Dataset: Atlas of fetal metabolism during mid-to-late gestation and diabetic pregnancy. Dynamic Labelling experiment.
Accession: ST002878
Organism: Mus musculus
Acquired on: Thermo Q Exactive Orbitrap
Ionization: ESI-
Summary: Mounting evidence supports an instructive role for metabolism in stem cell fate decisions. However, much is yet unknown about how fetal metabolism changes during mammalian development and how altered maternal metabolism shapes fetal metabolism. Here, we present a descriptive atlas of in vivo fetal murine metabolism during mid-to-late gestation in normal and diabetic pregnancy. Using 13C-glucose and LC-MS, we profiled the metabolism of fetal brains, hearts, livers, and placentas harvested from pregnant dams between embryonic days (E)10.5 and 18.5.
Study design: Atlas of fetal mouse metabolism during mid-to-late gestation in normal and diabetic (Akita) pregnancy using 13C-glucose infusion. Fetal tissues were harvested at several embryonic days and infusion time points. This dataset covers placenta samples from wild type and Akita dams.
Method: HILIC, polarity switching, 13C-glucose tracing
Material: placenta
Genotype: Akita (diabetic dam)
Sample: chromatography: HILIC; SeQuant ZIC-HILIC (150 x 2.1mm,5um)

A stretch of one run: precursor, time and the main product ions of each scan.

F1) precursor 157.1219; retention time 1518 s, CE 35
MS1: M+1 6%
peak_mz Abundance
65.013 14
113.060 94
130.039 25
134.972 64
143.847 16
157.122 999

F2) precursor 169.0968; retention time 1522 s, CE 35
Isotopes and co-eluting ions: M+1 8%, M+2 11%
peak_mz Abundance
51.079 13
68.013 21
71.012 59
125.096 70
137.957 18
140.070 24
169.097 999

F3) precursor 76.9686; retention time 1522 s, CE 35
peak_mz Abundance
59.966 8
76.969 999

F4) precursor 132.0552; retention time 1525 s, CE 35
peak_mz Abundance
65.013 49
68.994 56
91.028 85
106.039 90
115.919 999
116.920 62

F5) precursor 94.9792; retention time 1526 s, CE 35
peak_mz Abundance
76.969 999
94.979 611

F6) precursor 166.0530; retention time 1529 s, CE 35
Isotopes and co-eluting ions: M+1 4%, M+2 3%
peak_mz Abundance
68.994 14
79.956 390
80.964 31
166.053 999

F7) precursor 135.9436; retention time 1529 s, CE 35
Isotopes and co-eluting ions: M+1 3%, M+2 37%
peak_mz Abundance
109.940 999
135.943 689

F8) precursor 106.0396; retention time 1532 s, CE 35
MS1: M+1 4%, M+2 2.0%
peak_mz Abundance
64.018 101
65.013 157
79.029 12
106.040 999

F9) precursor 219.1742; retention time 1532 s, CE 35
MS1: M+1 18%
peak_mz Abundance
77.905 9
127.883 9
219.174 999

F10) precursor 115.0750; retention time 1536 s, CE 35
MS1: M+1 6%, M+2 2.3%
peak_mz Abundance
59.012 70
59.984 53
64.066 29
71.012 220
71.037 33
71.049 211
72.925 34
73.039 49
77.045 33
89.889 35
99.924 100
115.075 999

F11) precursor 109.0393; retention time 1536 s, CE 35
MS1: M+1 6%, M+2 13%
peak_mz Abundance
54.049 814
77.905 910
78.081 972
84.881 999

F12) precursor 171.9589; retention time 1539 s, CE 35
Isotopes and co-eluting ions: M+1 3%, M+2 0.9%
peak_mz Abundance
52.020 134
65.995 766
69.921 163
86.023 166
96.958 202
136.962 163
154.946 999

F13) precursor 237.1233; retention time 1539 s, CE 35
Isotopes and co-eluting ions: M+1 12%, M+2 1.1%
peak_mz Abundance
56.017 13
56.994 12
60.012 12
71.943 12
114.039 12
188.938 81
193.133 153
198.039 12
206.948 58
237.123 999

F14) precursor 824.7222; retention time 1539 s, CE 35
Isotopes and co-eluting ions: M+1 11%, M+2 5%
peak_mz Abundance
63.069 115
71.004 101
123.910 119
158.051 111
182.940 122
188.938 223
208.853 117
224.245 134
294.836 118
345.697 160
400.866 188
506.828 460
612.797 999
681.742 132
718.759 268

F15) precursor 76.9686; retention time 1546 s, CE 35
peak_mz Abundance
59.966 7
76.969 999

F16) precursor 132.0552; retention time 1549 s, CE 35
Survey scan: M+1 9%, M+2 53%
peak_mz Abundance
60.951 34
62.937 44
65.013 95
68.994 56
91.028 52
106.040 101
115.919 999
116.919 95

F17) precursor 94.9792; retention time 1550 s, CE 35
peak_mz Abundance
76.969 999
94.979 690

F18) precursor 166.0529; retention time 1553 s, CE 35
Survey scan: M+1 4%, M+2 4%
peak_mz Abundance
68.994 13
79.956 379
80.964 28
166.053 999

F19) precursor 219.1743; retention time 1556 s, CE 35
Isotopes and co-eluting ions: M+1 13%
peak_mz Abundance
219.114 10
219.174 999

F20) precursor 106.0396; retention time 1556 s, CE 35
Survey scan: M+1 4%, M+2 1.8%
peak_mz Abundance
56.929 11
64.018 80
65.013 174
71.028 12
79.043 15
92.986 13
106.040 999

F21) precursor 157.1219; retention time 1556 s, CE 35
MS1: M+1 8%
peak_mz Abundance
113.059 80
113.095 25
130.040 16
134.972 52
157.122 999

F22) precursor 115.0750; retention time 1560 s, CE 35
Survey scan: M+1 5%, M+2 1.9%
peak_mz Abundance
56.944 31
57.036 30
59.012 50
59.984 63
71.012 220
71.049 176
73.039 40
85.002 34
87.055 49
97.028 45
99.924 139
115.075 999

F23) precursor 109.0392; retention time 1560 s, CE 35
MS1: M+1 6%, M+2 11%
peak_mz Abundance
63.470 619
64.453 774
65.307 817
65.339 641
83.049 999
97.137 817
104.875 686

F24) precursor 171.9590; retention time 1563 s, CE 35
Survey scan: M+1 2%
peak_mz Abundance
58.067 127
65.995 797
78.972 165
100.906 195
154.946 999
154.957 191

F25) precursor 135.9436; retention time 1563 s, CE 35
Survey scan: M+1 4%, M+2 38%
peak_mz Abundance
109.941 999
135.944 736

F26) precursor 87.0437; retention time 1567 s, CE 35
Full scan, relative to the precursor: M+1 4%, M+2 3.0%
peak_mz Abundance
61.874 38
66.617 33
87.044 999

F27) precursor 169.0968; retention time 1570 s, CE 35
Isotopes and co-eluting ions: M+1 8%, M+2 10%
peak_mz Abundance
71.012 76
107.999 22
125.096 54
140.070 43
144.047 18
169.097 999

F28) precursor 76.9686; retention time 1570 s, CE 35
peak_mz Abundance
59.966 7
76.969 999

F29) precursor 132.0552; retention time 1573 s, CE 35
peak_mz Abundance
63.061 37
65.013 56
68.994 39
80.964 37
91.029 61
115.919 999
116.919 113

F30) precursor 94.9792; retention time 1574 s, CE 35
peak_mz Abundance
76.969 999
94.979 699

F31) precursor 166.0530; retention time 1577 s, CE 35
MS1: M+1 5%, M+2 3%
peak_mz Abundance
68.994 14
79.956 351
80.964 36
166.053 999

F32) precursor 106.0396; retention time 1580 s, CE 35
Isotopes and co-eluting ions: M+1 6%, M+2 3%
peak_mz Abundance
64.018 69
65.013 166
106.040 999

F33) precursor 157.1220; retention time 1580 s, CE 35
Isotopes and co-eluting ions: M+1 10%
peak_mz Abundance
113.059 84
113.096 25
130.040 39
134.972 43
157.122 999

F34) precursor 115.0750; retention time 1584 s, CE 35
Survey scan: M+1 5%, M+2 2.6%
peak_mz Abundance
59.012 47
59.984 70
71.013 248
71.049 264
87.055 45
89.013 40
90.977 42
99.924 144
115.075 999

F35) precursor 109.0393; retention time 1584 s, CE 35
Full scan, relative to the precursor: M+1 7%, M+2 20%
peak_mz Abundance
52.422 682
57.034 673
73.758 698
83.049 999
88.542 709
104.076 832

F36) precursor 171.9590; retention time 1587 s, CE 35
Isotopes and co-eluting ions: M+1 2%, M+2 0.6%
peak_mz Abundance
54.028 195
63.034 170
65.995 762
80.054 196
154.946 999

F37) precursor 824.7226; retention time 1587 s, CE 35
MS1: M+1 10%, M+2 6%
peak_mz Abundance
72.030 91
240.229 118
344.269 108
400.864 152
506.829 360
612.794 999
785.987 129

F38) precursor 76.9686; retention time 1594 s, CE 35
peak_mz Abundance
59.966 9
76.969 999

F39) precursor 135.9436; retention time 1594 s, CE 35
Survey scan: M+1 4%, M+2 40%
peak_mz Abundance
67.029 28
106.039 23
109.940 999
118.040 24
135.943 720

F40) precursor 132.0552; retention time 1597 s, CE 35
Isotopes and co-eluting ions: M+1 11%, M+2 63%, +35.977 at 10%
peak_mz Abundance
65.013 59
68.994 45
80.964 52
91.029 43
92.025 42
106.039 61
115.919 999
116.919 90

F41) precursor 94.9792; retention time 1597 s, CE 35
peak_mz Abundance
76.969 999
94.979 762

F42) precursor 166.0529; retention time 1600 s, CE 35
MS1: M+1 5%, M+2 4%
peak_mz Abundance
68.994 12
79.956 374
80.964 31
166.053 999

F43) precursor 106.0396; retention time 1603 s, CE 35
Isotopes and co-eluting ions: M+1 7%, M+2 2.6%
peak_mz Abundance
64.018 73
65.013 154
79.028 13
106.040 999

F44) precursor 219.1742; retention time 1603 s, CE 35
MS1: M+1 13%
peak_mz Abundance
91.175 10
116.156 8
219.174 999

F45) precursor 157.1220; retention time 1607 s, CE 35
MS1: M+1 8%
peak_mz Abundance
91.029 15
113.059 67
113.095 16
129.054 15
130.040 25
134.972 26
148.154 13
157.122 999

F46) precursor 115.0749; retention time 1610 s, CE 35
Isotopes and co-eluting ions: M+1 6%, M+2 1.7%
peak_mz Abundance
57.075 32
59.012 54
59.984 65
60.986 29
62.067 32
71.012 220
71.049 174
71.052 29
99.924 132
115.075 999

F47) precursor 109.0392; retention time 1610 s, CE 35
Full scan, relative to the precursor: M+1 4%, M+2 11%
peak_mz Abundance
52.129 814
55.932 753
66.289 842
82.040 914
94.953 741
95.780 737
96.558 772
98.822 941
102.338 999

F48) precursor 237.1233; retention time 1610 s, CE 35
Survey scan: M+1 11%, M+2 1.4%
peak_mz Abundance
90.990 17
128.067 15
146.869 17
188.938 90
193.134 161
206.949 41
237.123 999

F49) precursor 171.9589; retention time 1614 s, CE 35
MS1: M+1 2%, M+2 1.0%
peak_mz Abundance
65.995 428
68.961 137
88.992 132
154.946 999

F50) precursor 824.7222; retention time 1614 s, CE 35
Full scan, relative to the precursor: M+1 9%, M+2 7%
peak_mz Abundance
131.944 157
148.894 145
240.952 155
245.005 186
349.162 161
360.815 152
399.388 158
506.828 565
602.576 177
612.792 999
718.760 463
778.252 225

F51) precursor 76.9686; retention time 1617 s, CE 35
peak_mz Abundance
59.966 8
76.969 999

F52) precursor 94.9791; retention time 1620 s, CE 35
peak_mz Abundance
76.969 999
94.979 762

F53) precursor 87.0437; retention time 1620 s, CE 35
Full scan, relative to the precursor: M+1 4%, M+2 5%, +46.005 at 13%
peak_mz Abundance
62.433 31
69.274 32
69.411 34
70.263 40
70.277 31
77.101 35
77.155 37
81.821 32
87.044 999

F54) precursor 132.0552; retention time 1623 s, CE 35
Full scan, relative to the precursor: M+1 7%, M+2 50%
peak_mz Abundance
65.013 68
66.028 28
68.994 47
73.028 34
91.029 48
99.925 26
107.023 29
115.919 999
116.919 83
117.900 25

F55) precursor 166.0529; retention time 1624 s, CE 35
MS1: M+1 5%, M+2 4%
peak_mz Abundance
68.994 14
79.956 386
80.964 29
166.053 999

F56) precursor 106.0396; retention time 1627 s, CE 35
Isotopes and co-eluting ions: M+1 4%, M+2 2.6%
peak_mz Abundance
64.018 89
65.013 194
79.439 10
106.040 999

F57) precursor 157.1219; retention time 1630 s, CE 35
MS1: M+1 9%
peak_mz Abundance
113.059 107
134.972 26
157.122 999

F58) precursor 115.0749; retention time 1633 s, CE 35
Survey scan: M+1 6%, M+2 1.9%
peak_mz Abundance
59.012 56
65.919 36
71.012 189
71.049 185
89.013 33
99.924 175
115.075 999

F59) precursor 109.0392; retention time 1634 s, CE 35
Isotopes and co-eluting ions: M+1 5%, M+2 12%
peak_mz Abundance
58.155 828
59.732 843
70.367 902
84.043 760
89.553 999
90.656 841
100.887 874

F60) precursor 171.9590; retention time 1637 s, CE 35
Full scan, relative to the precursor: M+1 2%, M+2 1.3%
peak_mz Abundance
50.992 113
65.994 500
69.952 155
130.040 165
132.005 174
154.946 999
